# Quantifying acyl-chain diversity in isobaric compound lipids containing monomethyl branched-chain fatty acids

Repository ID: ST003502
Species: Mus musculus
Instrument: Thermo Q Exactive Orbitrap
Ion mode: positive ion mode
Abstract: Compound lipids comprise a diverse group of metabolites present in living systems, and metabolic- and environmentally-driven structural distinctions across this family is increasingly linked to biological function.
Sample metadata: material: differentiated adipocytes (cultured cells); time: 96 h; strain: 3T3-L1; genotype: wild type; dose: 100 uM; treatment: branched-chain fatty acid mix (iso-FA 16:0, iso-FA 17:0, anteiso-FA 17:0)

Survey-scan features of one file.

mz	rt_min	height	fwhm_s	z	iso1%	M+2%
846.753	16.32	3.1e5	2	-	-	-
836.768	16.32	3.1e5	2	-	-	-
436.330	16.37	4.3e5	3	-	-	-
822.753	16.40	1.4e6	1	1	51	-
820.737	16.40	1.3e6	1	1	58	-
848.768	16.40	1.3e6	1	1	56	-
850.784	16.40	1.2e6	2	1	50	22
824.767	16.40	7.6e5	1	1	54	13
802.555	16.40	6.9e5	10	-	-	-
876.800	16.40	6.1e5	1	-	-	-
829.584	16.40	5.4e5	10	1	59	-
836.769	16.40	5.1e5	2	1	64	-
834.753	16.40	5.0e5	1	-	-	-
818.722	16.40	4.8e5	1	-	-	-
846.753	16.40	4.8e5	1	-	-	-
808.737	16.40	4.6e5	2	-	-	-
794.721	16.40	3.6e5	1	-	-	-
806.722	16.40	3.4e5	3	-	-	-
874.785	16.40	3.4e5	1	-	-	-
862.784	16.40	3.3e5	2	-	-	-
219.174	16.42	5.2e5	10	1	16	-
822.480	16.42	4.9e5	11	1	64	24
822.753	16.44	2.0e6	2	1	54	-
820.737	16.44	1.8e6	2	1	54	-
848.768	16.44	1.8e6	2	1	55	-
850.783	16.44	1.7e6	2	1	55	25
801.551	16.44	1.2e6	10	-	-	-
824.767	16.44	9.9e5	2	1	49	-
876.800	16.44	8.5e5	2	1	54	-
834.753	16.44	7.9e5	2	1	54	-
818.722	16.44	7.8e5	2	1	56	-
846.753	16.44	7.4e5	2	1	56	-
836.768	16.44	7.4e5	2	1	62	-
808.737	16.44	6.5e5	2	1	50	-
862.784	16.44	5.3e5	2	1	53	-
874.784	16.44	5.0e5	2	1	54	-
794.722	16.44	4.7e5	2	1	57	-
806.722	16.44	4.5e5	2	-	-	-
878.814	16.44	4.3e5	2	1	52	-
864.798	16.44	3.5e5	2	1	69	-
